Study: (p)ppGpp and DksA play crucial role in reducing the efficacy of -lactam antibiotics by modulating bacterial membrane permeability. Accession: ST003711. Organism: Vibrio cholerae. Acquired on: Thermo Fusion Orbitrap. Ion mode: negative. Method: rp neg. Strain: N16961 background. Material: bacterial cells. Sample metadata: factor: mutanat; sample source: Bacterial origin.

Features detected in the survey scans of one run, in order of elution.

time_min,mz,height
3.12,246.9653,3.6e3
3.12,426.0222,3.2e3
3.12,164.0352,2.8e3
3.12,135.0450,2.4e3
3.15,371.9011,2.9e4
3.15,218.0493,1.8e4
3.15,160.9760,8.6e3
3.15,294.9535,6.8e3
3.15,388.8914,6.3e3
3.15,324.8809,5.8e3
3.15,218.0671,5.5e3
3.15,217.8502,4.9e3
3.15,433.8717,4.3e3
3.15,174.0593,3.9e3
3.15,195.8552,3.6e3
3.15,343.9063,3.3e3
3.15,124.8944,2.8e3
3.18,209.8338,1.9e4
3.18,90.9925,1.4e4
3.18,257.0304,4.2e3
3.18,222.8299,4.2e3
3.18,248.8872,3.4e3
3.18,385.8679,3.3e3
3.18,292.8702,3.2e3
3.21,82.9717,3.5e4
3.21,337.0445,1.4e4
3.21,311.0999,6.4e3
3.21,324.9427,4.8e3
3.24,207.9187,1.8e4
3.24,163.9413,1.6e4
3.24,213.1245,9.9e3
3.24,443.8655,9.6e3
3.24,232.8587,7.5e3
3.24,343.8937,6.3e3
3.24,253.8269,6.1e3
3.24,213.8732,5.1e3
3.24,94.9948,4.3e3
3.24,140.0352,3.3e3
3.24,530.8665,2.9e3
3.24,235.9605,2.7e3
3.27,117.9285,3.7e4
3.27,114.9896,5.9e3
3.27,297.9007,5.1e3
3.27,126.8808,4.8e3
3.27,220.8453,4.7e3
3.27,393.8499,4.2e3
3.27,160.8436,4.1e3
3.27,520.9103,2.2e3
3.30,191.9462,2.8e4
3.30,136.8630,1.0e4
3.30,163.8468,9.9e3
3.30,189.8706,9.2e3
3.30,167.8366,7.6e3
3.30,392.8684,6.4e3
3.30,153.8685,5.7e3
3.30,182.8966,5.6e3
3.30,370.8864,5.1e3
3.30,367.9066,4.9e3
3.30,391.8879,4.7e3
3.30,357.8731,4.0e3
3.30,159.9862,3.9e3
3.30,247.8849,3.9e3
3.30,266.8509,3.5e3
3.30,190.8883,3.1e3
3.30,177.8447,2.9e3
3.30,112.0038,2.7e3
3.30,324.8465,2.2e3
3.33,134.0471,2.8e4
3.33,258.9161,1.8e4
3.33,125.0355,1.2e4
3.33,161.8498,8.1e3
3.33,375.8438,5.6e3
3.33,362.9410,5.3e3
3.33,157.8629,4.9e3
3.33,420.8689,3.7e3
3.33,387.8757,3.2e3
3.33,179.8418,3.2e3
3.33,156.0665,2.9e3
3.36,91.2349,8.3e3
3.36,411.8812,7.1e3
3.36,196.9439,5.5e3
3.36,173.1182,4.5e3
3.36,181.9472,4.2e3
3.36,291.8837,4.2e3
3.36,115.0035,3.7e3
3.36,511.7924,3.3e3
3.38,325.8623,1.1e4
3.38,119.9074,8.5e3
3.38,159.1026,6.2e3
3.38,234.8558,5.3e3
3.38,511.8530,5.0e3
3.38,282.8802,3.4e3
3.38,385.8738,3.1e3
3.38,174.8871,3.0e3
3.41,98.0245,1.0e4
3.41,279.8568,6.8e3
3.41,171.0063,4.4e3
3.41,159.8937,3.7e3
3.41,240.9288,3.7e3
3.41,475.8372,2.6e3
3.41,574.7593,2.5e3
3.44,375.8781,1.6e4
3.44,421.8836,8.4e3
3.44,199.8869,5.2e3
3.47,333.9383,1.3e4
3.47,127.8701,1.2e4
3.47,219.8626,8.3e3
3.47,460.8559,5.2e3
3.47,556.8164,3.9e3
3.47,186.9339,3.3e3
3.47,325.9064,2.5e3
3.50,132.8677,3.0e4
3.50,353.8962,1.7e4
3.50,277.0865,8.6e3
3.50,123.0086,7.9e3
3.50,439.8886,7.4e3
3.50,365.8889,4.8e3
3.50,384.8622,3.9e3
3.50,365.8493,3.9e3
3.50,85.0293,3.8e3
3.50,74.0245,3.7e3
3.50,281.8540,3.3e3
3.50,528.8435,3.1e3
3.53,192.9288,3.0e4
3.53,94.9248,5.7e3
3.53,469.9133,3.9e3
3.53,463.8962,3.8e3
3.53,201.1132,3.4e3
3.53,172.0978,3.3e3
3.53,232.9445,3.1e3
3.53,274.8590,2.7e3
3.56,82.9717,3.5e4
3.56,367.0622,2.9e4
3.56,418.0596,1.6e4
3.56,265.9508,1.3e4
3.56,170.0458,1.1e4
3.56,318.0613,9.0e3
3.56,141.0191,4.6e3
3.56,168.9489,4.6e3
3.56,514.8935,4.3e3
3.56,507.8760,4.2e3
3.56,158.0457,3.9e3
3.56,192.9589,3.9e3
3.56,342.8252,3.4e3
3.56,277.0118,3.0e3
3.56,106.9435,3.0e3
3.56,169.0505,2.6e3
3.59,238.9317,9.7e3
3.59,175.9594,6.7e3
3.59,387.1147,4.4e3
3.59,330.8994,4.2e3
3.59,118.9324,3.7e3
3.59,112.0402,3.4e3
3.62,263.0442,3.1e4
3.62,91.0143,1.8e4
3.62,164.9272,1.6e4
3.62,163.8973,1.1e4
3.62,700.0777,7.5e3
3.62,443.8311,4.7e3
3.62,136.8934,3.9e3
3.65,310.9312,1.5e4
3.65,533.1736,1.5e4
3.65,259.9338,1.2e4
3.65,136.8630,1.1e4
3.65,170.8708,1.1e4
3.65,378.9186,1.0e4
3.65,317.0992,1.0e4
3.65,172.8678,8.1e3
3.65,277.0501,5.9e3
3.65,316.8747,5.3e3
3.65,257.9549,3.9e3
3.65,332.9219,3.7e3
3.65,113.9260,2.8e3
3.68,221.8425,3.6e4
3.68,267.8481,2.9e4
3.68,146.9232,2.2e4
3.68,316.9481,2.1e4
3.68,298.0699,1.4e4
3.68,231.9436,5.5e3
3.68,256.8221,4.7e3
3.68,115.0147,4.7e3
3.68,304.9141,4.6e3
3.68,456.8789,4.1e3
3.68,261.8133,3.8e3
3.68,94.9948,3.8e3
3.68,324.9427,3.4e3
3.71,195.8108,2.9e4
3.71,690.0910,6.7e3
3.71,225.9267,6.0e3
3.71,282.8413,5.6e3
3.71,232.9148,5.4e3
3.71,201.8020,5.1e3
3.71,323.9095,4.6e3
3.71,181.9175,4.6e3
3.71,288.9367,4.1e3
3.71,244.9855,4.1e3
3.71,161.8756,3.7e3
3.71,284.8384,2.8e3
3.71,269.9066,2.5e3
3.74,191.9462,3.1e4
3.74,376.0666,2.6e4
3.74,199.8050,2.1e4
3.74,307.8906,1.9e4
3.74,164.8360,1.8e4
3.74,121.9439,1.7e4
3.74,170.8332,1.1e4
3.74,191.8550,9.7e3
3.74,317.8305,9.6e3
3.74,141.8680,8.2e3
3.74,143.8650,6.0e3
3.74,197.8522,5.9e3
3.74,195.8552,5.6e3
3.74,158.8466,5.1e3
3.74,711.0701,5.1e3
3.74,361.8724,4.9e3
3.74,179.0349,4.6e3
3.74,222.8299,4.4e3
3.77,115.0399,3.2e4
3.77,127.0399,2.8e4
3.77,387.1888,2.6e4
3.77,259.8163,2.4e4
3.77,146.9613,1.3e4
3.77,172.8301,7.9e3
3.77,99.0450,7.3e3
3.77,185.8656,5.8e3
3.77,274.1410,4.5e3
3.77,617.2266,3.5e3
3.77,112.0038,2.9e3
3.80,315.8334,1.2e4
3.80,384.9356,1.2e4
3.80,159.9792,7.6e3
3.80,208.9367,7.5e3
3.80,436.1033,5.3e3
3.80,264.9346,4.9e3
3.80,185.0455,4.9e3
3.80,177.0404,4.5e3
3.80,255.9220,4.1e3
3.80,562.0732,4.0e3
3.80,365.8492,3.9e3
3.80,179.9811,3.8e3
3.80,190.8884,3.4e3
3.83,221.9469,3.4e4
3.83,689.0880,2.8e4
3.83,535.6177,2.0e4
3.83,551.0824,1.8e4
3.83,394.8909,1.2e4
3.83,306.9193,8.1e3
3.83,178.0873,7.8e3
3.83,238.1086,7.8e3
3.83,546.6088,7.4e3
3.83,452.9231,7.3e3
3.83,269.8452,6.8e3
3.83,395.9087,6.6e3
3.83,243.9563,4.9e3
3.86,144.0665,1.4e4
3.86,90.9930,1.4e4
3.89,471.0359,1.2e4
3.89,420.0391,1.2e4
3.89,357.1054,7.4e3
3.92,68.9955,7.3e3
3.92,593.6576,3.2e3
3.95,602.1569,3.8e4
3.95,640.1349,3.3e4
3.95,635.1429,1.9e4
3.98,376.0666,3.3e4
3.98,412.0424,3.2e4
3.98,351.0682,9.7e3
3.98,155.0349,3.4e3
4.00,200.0564,2.0e4
4.00,90.9955,8.5e3
4.00,593.1562,7.3e3
4.00,191.0197,4.5e3
4.00,92.0097,3.3e3
4.00,162.8934,3.1e3
4.03,371.9011,2.2e4
4.03,604.1632,1.4e4
4.03,400.1112,1.2e4
4.03,878.1758,1.2e4
4.03,205.9359,1.1e4
4.03,420.8413,8.4e3
4.03,142.9960,7.4e3
4.03,187.8735,6.1e3
4.03,144.9432,5.6e3
4.03,115.0035,3.1e3
4.06,225.8974,3.4e4
4.06,207.8368,3.0e4
4.06,267.8481,2.6e4
4.06,233.9308,2.3e4
4.06,243.8995,1.8e4
4.06,299.9193,1.5e4
4.06,353.8962,1.2e4
4.06,194.9243,1.1e4
4.06,224.9214,9.6e3
4.06,102.9486,9.5e3
4.06,143.0349,9.0e3
4.06,277.8769,8.4e3
4.06,256.8934,8.3e3
4.06,209.8338,7.8e3
4.06,127.8701,7.4e3
4.06,241.8992,7.1e3
4.06,248.9220,6.9e3
4.06,245.8949,6.1e3
4.06,900.1576,5.8e3
4.06,269.8452,5.7e3
4.06,122.8940,5.7e3
4.06,365.8888,5.4e3
4.06,164.9474,5.0e3
4.06,242.8876,4.9e3
4.06,433.8369,3.9e3
4.06,365.8494,3.6e3
4.06,162.9398,3.6e3
4.06,384.8623,3.1e3
4.09,203.0561,3.8e4
4.09,192.9288,2.6e4
4.09,325.8623,1.4e4
4.09,307.8907,1.3e4
4.09,231.8714,9.8e3
4.09,307.8562,9.3e3
4.09,209.9191,7.8e3
4.09,187.1087,6.4e3
4.09,184.9159,6.3e3
4.09,362.9411,5.9e3
4.09,137.8989,4.2e3
4.09,134.9878,4.1e3
4.09,263.8557,3.4e3
4.09,172.9579,3.0e3
4.12,662.2168,2.9e4
4.12,335.8911,1.9e4
4.12,312.0951,1.9e4
4.12,589.1454,1.1e4
4.12,502.6318,7.6e3
4.12,185.8656,6.8e3
4.12,327.8595,5.6e3
4.12,192.9588,5.0e3
4.12,198.9363,4.9e3
4.12,118.9924,4.2e3
4.12,141.0192,4.2e3
4.12,208.9343,3.8e3
4.12,201.8893,2.8e3
4.15,221.8425,3.3e4
4.15,603.6615,2.4e4
4.15,735.3061,1.9e4
4.15,179.9362,1.2e4
4.15,125.8730,1.2e4
4.15,136.8629,9.1e3
4.15,424.8183,6.3e3
4.15,223.8396,6.1e3
4.15,158.8466,5.4e3
4.15,216.0514,5.3e3
4.15,123.9463,5.1e3
4.15,360.9708,5.0e3
4.15,356.8307,4.7e3
4.15,324.8810,4.7e3
4.15,237.9078,4.5e3
4.15,94.9249,3.7e3
4.15,288.9365,3.4e3
4.15,234.8559,3.2e3
4.18,116.0351,3.1e4
4.18,205.8397,2.9e4
4.18,252.9164,2.7e4
4.18,332.1466,1.9e4
4.18,134.8647,1.8e4
4.18,90.7729,7.7e3
4.18,91.2346,6.8e3
4.18,101.9408,5.5e3
4.18,163.8468,4.3e3
4.18,159.0074,4.1e3
4.18,316.8748,3.6e3
4.18,262.9118,3.5e3
4.18,286.9084,3.4e3
4.21,132.8677,3.1e4
4.21,217.8656,2.4e4
4.21,164.8360,2.1e4
4.21,228.9603,1.9e4
4.21,91.0142,1.4e4
4.21,227.8944,1.3e4
4.21,199.0248,1.0e4
4.21,148.9187,8.9e3
4.21,141.8680,8.4e3
4.21,129.9362,7.9e3
4.21,114.9896,7.3e3
4.21,275.9188,7.0e3
4.21,237.9304,6.7e3
4.21,224.9089,5.6e3
4.21,90.7736,5.5e3
4.21,325.9013,5.3e3
4.21,370.8865,5.2e3
4.21,199.8869,5.1e3
4.21,388.8914,5.0e3
4.21,240.9028,4.5e3
4.21,219.8627,4.2e3
4.21,238.9371,4.2e3
4.21,88.9879,4.1e3
4.21,308.9163,4.0e3
4.21,169.8336,3.9e3
4.21,148.9389,3.9e3
4.21,607.0782,3.9e3
4.21,325.9065,3.5e3
4.21,300.9023,3.4e3
4.24,354.1058,3.5e4
